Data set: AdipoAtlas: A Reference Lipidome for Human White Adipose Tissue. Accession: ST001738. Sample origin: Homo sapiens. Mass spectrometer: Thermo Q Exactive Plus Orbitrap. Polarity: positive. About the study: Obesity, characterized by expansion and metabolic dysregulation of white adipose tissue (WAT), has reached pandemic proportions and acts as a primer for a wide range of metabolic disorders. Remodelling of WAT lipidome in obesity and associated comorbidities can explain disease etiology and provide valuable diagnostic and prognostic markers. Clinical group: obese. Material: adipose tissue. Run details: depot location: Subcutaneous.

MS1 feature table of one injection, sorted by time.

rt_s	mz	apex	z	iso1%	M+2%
542	144.982	1.0e7	-	-	-
542	118.065	2.0e6	-	-	-
545	141.001	7.9e6	-	-	-
546	144.982	9.7e6	-	-	-
546	118.087	2.5e6	-	-	-
547	103.956	2.6e6	-	-	-
547	212.074	2.1e6	-	-	-
547	158.027	2.5e7	-	-	-
548	100.076	4.7e6	-	-	-
549	214.095	2.2e6	-	-	-
550	141.001	8.2e6	-	-	-
550	103.956	2.2e6	-	-	-
551	591.496	4.0e6	1	36	9
551	607.470	2.0e6	1	43	7
553	100.076	4.5e6	-	-	-
553	118.087	2.7e6	-	-	-
554	141.001	7.9e6	-	-	-
554	149.023	2.3e6	-	-	-
554	212.074	2.0e6	-	-	-
555	100.076	4.6e6	-	-	-
555	214.084	2.4e6	-	-	-
557	118.087	2.6e6	-	-	-
557	633.486	7.8e6	1	40	7
557	214.084	2.3e6	-	-	-
558	141.001	8.1e6	-	-	-
559	617.512	1.7e7	1	41	9
559	612.556	9.6e6	1	39	9
560	100.076	4.7e6	-	-	-
560	144.982	9.9e6	-	-	-
560	146.980	4.6e6	-	-	-
560	149.023	2.3e6	-	-	-
562	103.956	2.5e6	-	-	-
562	118.087	2.7e6	-	-	-
562	214.084	2.2e6	-	-	-
565	103.132	1.2e7	-	-	-
565	646.537	7.1e6	-	-	-
565	638.572	4.7e6	1	43	14
565	641.582	4.4e6	1	44	11
565	662.512	3.6e6	-	-	-
565	659.501	3.5e6	1	45	13
565	118.087	2.3e6	-	-	-
566	643.527	7.3e6	1	44	15
567	647.541	2.8e6	-	-	-
567	144.982	9.7e6	-	-	-
567	146.980	4.6e6	-	-	-
567	214.095	2.3e6	-	-	-
568	100.076	4.8e6	-	-	-
568	149.023	2.5e6	-	-	-
569	118.087	2.5e6	-	-	-
569	212.074	2.1e6	-	-	-
569	214.084	2.0e6	-	-	-
570	141.001	8.1e6	-	-	-
571	149.023	2.5e6	-	-	-
571	214.085	2.2e6	-	-	-
571	103.956	2.3e6	-	-	-
572	118.087	2.5e6	-	-	-
574	100.076	4.5e6	-	-	-
574	144.982	1.0e7	-	-	-
574	141.001	7.6e6	-	-	-
574	569.433	7.1e6	1	37	6
574	103.956	2.4e6	-	-	-
575	548.504	1.3e7	1	38	8
575	553.460	2.2e6	1	42	-
578	158.027	2.5e7	1	7	-
578	103.956	2.4e6	-	-	-
578	214.095	2.3e6	-	-	-
579	149.023	2.3e6	-	-	-
580	100.076	4.6e6	-	-	-
580	118.087	2.5e6	-	-	-
580	214.085	2.1e6	-	-	-
582	158.027	2.6e7	-	-	-
582	103.132	1.2e7	-	-	-
582	226.952	3.0e6	1	5	-
583	198.185	1.7e7	1	0	-
583	144.982	1.0e7	-	-	-
583	103.956	2.5e6	-	-	-
584	214.084	2.3e6	-	-	-
584	118.087	2.6e6	-	-	-
585	146.980	4.6e6	-	-	-
585	103.132	1.3e7	-	-	-
586	100.076	4.8e6	-	-	-
587	158.027	2.7e7	-	-	-
587	118.087	2.5e6	-	-	-
587	149.023	2.3e6	-	-	-
589	214.084	2.4e6	-	-	-
590	141.001	8.1e6	-	-	-
590	100.076	4.4e6	-	-	-
590	146.980	4.4e6	-	-	-
590	212.074	2.2e6	-	-	-
590	158.027	2.7e7	-	-	-
591	103.956	2.5e6	-	-	-
592	103.956	2.7e6	-	-	-
592	214.095	2.1e6	-	-	-
593	144.982	1.0e7	-	-	-
593	141.001	8.2e6	-	-	-
593	149.023	2.3e6	-	-	-
595	100.076	4.7e6	1	12	-
596	141.001	8.1e6	-	-	-
596	214.085	2.5e6	-	-	-
596	103.132	1.1e7	-	-	-
